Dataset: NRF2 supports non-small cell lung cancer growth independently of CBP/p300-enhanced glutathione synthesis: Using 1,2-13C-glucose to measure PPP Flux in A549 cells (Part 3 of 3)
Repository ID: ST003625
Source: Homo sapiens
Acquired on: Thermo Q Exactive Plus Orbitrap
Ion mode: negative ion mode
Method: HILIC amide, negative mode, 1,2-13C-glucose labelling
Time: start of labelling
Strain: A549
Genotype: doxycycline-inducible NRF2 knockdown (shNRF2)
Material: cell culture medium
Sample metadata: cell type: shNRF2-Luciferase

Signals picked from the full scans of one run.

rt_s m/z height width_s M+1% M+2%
384 155.007 8.7e4 3 - -
384 217.011 1.3e5 5 - -
384 60.019 2.3e5 3 - -
384 125.899 1.9e5 2 - -
385 120.021 8.4e4 8 - -
385 216.994 6.9e4 18 - -
385 123.901 6.2e5 6 - -
385 181.013 7.5e4 3 - -
385 125.899 1.9e5 2 - -
385 154.938 8.8e4 7 - -
386 99.924 8.5e4 46 - -
386 155.007 8.2e4 3 - -
386 511.090 9.8e4 2 - -
387 377.731 8.6e4 1 - -
388 217.011 1.2e5 4 - -
388 137.026 7.1e4 9 - -
388 125.899 2.3e5 3 - -
388 94.979 1.1e6 19 - -
389 219.007 1.8e5 111 - -
389 96.968 1.5e6 6 - -
390 155.063 9.0e4 8 - -
390 154.940 7.1e4 2 - -
390 217.011 1.2e5 2 - -
390 117.927 8.6e5 9 - -
391 125.899 1.9e5 3 - -
391 216.992 8.2e4 39 - -
391 217.011 1.2e5 5 - -
391 388.562 9.7e4 2 - -
392 60.018 2.1e5 2 - -
392 125.899 1.8e5 3 - -
393 136.990 4.4e5 12 - -
393 60.001 1.4e5 5 - -
394 154.938 8.7e4 5 - -
394 282.545 7.1e4 2 - -
394 94.979 1.1e6 3 - -
395 60.019 2.2e5 1 - -
395 94.979 1.0e6 1 - -
396 96.968 1.4e6 7 - -
396 125.899 2.3e5 3 - -
396 94.979 1.0e6 1 - -
396 155.063 8.9e4 8 - -
396 169.876 9.6e4 8 - -
397 217.011 1.5e5 4 - -
397 125.899 1.9e5 3 - -
397 155.009 7.1e4 1 - -
398 117.927 8.5e5 18 - -
398 155.007 1.0e5 14 - -
398 137.026 7.6e4 8 - -
399 116.933 3.7e5 3 - -
399 217.011 1.3e5 4 - -
400 60.019 1.8e5 1 - -
400 60.019 2.2e5 1 - -
401 125.899 1.6e5 3 - -
401 135.944 5.5e5 16 - -
401 217.013 9.0e4 3 - -
401 155.007 9.5e4 3 - -
401 169.876 8.9e4 7 - -
402 125.899 1.9e5 4 - -
402 60.001 1.4e5 7 - -
402 154.938 8.5e4 8 - -
403 123.901 5.5e5 3 - -
403 116.933 3.4e5 3 - -
405 96.968 1.3e6 1 - -
405 94.979 1.2e6 5 - -
405 116.933 4.3e5 7 - -
405 125.899 1.5e5 5 - -
406 135.944 5.5e5 6 - -
406 155.007 8.9e4 5 - -
407 154.940 8.1e4 2 - -
407 96.968 1.2e6 9 - -
407 155.063 9.8e4 8 - -
408 217.011 1.3e5 3 - -
408 94.979 1.1e6 1 - -
409 155.007 8.7e4 5 - -
409 154.994 1.2e5 30 - -
409 216.992 7.6e4 12 - -
410 125.899 1.6e5 3 - -
410 154.938 8.7e4 4 - -
410 142.016 8.7e4 1 - -
411 125.899 1.7e5 5 - -
411 76.969 1.0e5 3 - -
412 169.876 1.0e5 32 - -
412 116.933 3.4e5 3 - -
412 217.011 1.1e5 6 - -
413 94.979 1.1e6 4 - -
413 60.031 1.6e5 7 - -
413 155.063 9.0e4 3 - -
413 116.933 3.5e5 1 - -
414 134.046 3.6e5 31 - -
414 154.939 1.0e5 4 - -
414 61.020 1.3e5 1 - -
414 137.026 7.1e4 10 - -
414 135.944 6.0e5 4 - -
415 94.979 1.2e6 3 - -
415 116.933 3.5e5 3 - -
415 155.063 9.6e4 5 - -
416 383.066 7.4e4 2 - -
416 94.979 1.2e6 2 - -
417 155.007 9.9e4 5 - -
418 116.933 3.5e5 1 - -
418 125.899 1.8e5 3 - -
418 248.989 8.2e4 5 - -
419 116.933 3.8e5 1 - -
419 125.899 1.6e5 1 - -
419 61.019 1.2e5 1 - -
419 125.899 1.9e5 4 - -
420 116.933 3.4e5 2 - -
420 155.007 1.1e5 3 - -
420 243.033 1.0e5 2 - -
421 154.938 9.9e4 7 - -
422 217.011 1.1e5 2 - -
422 135.944 6.4e5 2 - -
423 136.990 4.7e5 26 - -
423 96.968 9.8e5 2 - -
423 155.063 9.4e4 4 - -
423 134.046 4.7e5 9 - -
423 62.003 2.4e5 4 - -
424 125.899 1.5e5 2 - -
425 94.979 1.2e6 4 - -
425 125.899 1.7e5 1 - -
425 116.933 3.5e5 6 - -
426 217.011 1.0e5 6 - -
426 125.899 1.6e5 4 - -
427 155.063 1.0e5 8 - -
427 137.026 8.8e4 2 - -
428 135.944 6.8e5 7 - -
428 94.979 1.2e6 3 - -
428 76.969 1.1e5 5 - -
428 125.899 1.9e5 3 - -
430 94.979 1.2e6 1 - -
430 217.011 1.2e5 3 - -
430 76.968 1.0e5 1 - -
430 136.990 4.9e5 14 - -
431 62.003 2.4e5 8 - -
431 60.019 2.1e5 2 - -
431 125.899 2.0e5 4 - -
433 217.011 1.0e5 2 - -
433 135.944 6.3e5 6 - -
433 61.971 2.4e5 7 - -
433 61.989 1.9e5 3 - -
433 94.979 1.3e6 4 - -
435 125.899 1.9e5 3 - -
435 155.063 8.7e4 3 - -
435 383.066 8.6e4 2 - -
435 172.965 7.0e4 3 - -
436 116.933 3.9e5 13 - -
437 125.899 1.7e5 2 - -
437 217.011 1.1e5 4 - -
437 154.938 9.9e4 11 - -
438 125.899 2.0e5 2 - -
438 76.969 1.2e5 10 - -
438 137.026 7.9e4 3 - -
440 125.899 1.7e5 1 - -
440 217.011 1.1e5 2 - -
440 155.007 9.0e4 5 - -
440 135.944 6.5e5 2 - -
440 137.026 7.3e4 2 - -
440 94.979 1.3e6 5 - -
440 255.087 9.1e4 1 - -
441 99.924 1.1e5 67 - -
441 125.899 1.9e5 5 - -
442 94.979 1.2e6 1 - -
443 137.026 8.5e4 6 - -
443 155.063 1.0e5 10 - -
444 76.969 1.2e5 7 - -
444 155.007 1.1e5 8 - -
444 135.944 6.7e5 7 - -
444 136.990 4.7e5 7 - -
444 134.046 4.3e5 25 - -
445 94.979 1.1e6 1 - -
445 116.933 3.9e5 2 - -
446 154.938 1.0e5 4 - -
446 125.899 2.0e5 5 - -
446 116.886 7.0e4 5 - -
446 94.979 1.2e6 5 - -
446 116.933 4.3e5 3 - -
447 294.888 7.1e4 18 - -
447 155.007 9.9e4 4 - -
447 125.899 2.1e5 4 - -
448 94.979 1.3e6 2 - -
448 212.928 7.2e4 3 - -
448 116.968 7.2e4 5 - -
449 60.031 1.4e5 5 - -
449 155.063 9.8e4 5 - -
450 116.933 4.6e5 3 - -
451 94.979 1.2e6 4 - -
451 125.899 1.6e5 2 - -
451 154.938 9.9e4 4 - -
452 135.944 6.4e5 2 6 -
452 217.011 1.3e5 13 - -
452 155.007 9.5e4 4 - -
453 155.063 1.0e5 3 - -
453 155.009 8.5e4 2 - -
453 116.933 4.4e5 8 - -
453 125.899 2.0e5 1 - -
453 135.944 6.6e5 4 - -
454 94.979 1.2e6 2 - -
454 76.969 1.0e5 3 - -
455 117.927 1.0e6 51 - -
455 134.046 4.4e5 10 - -
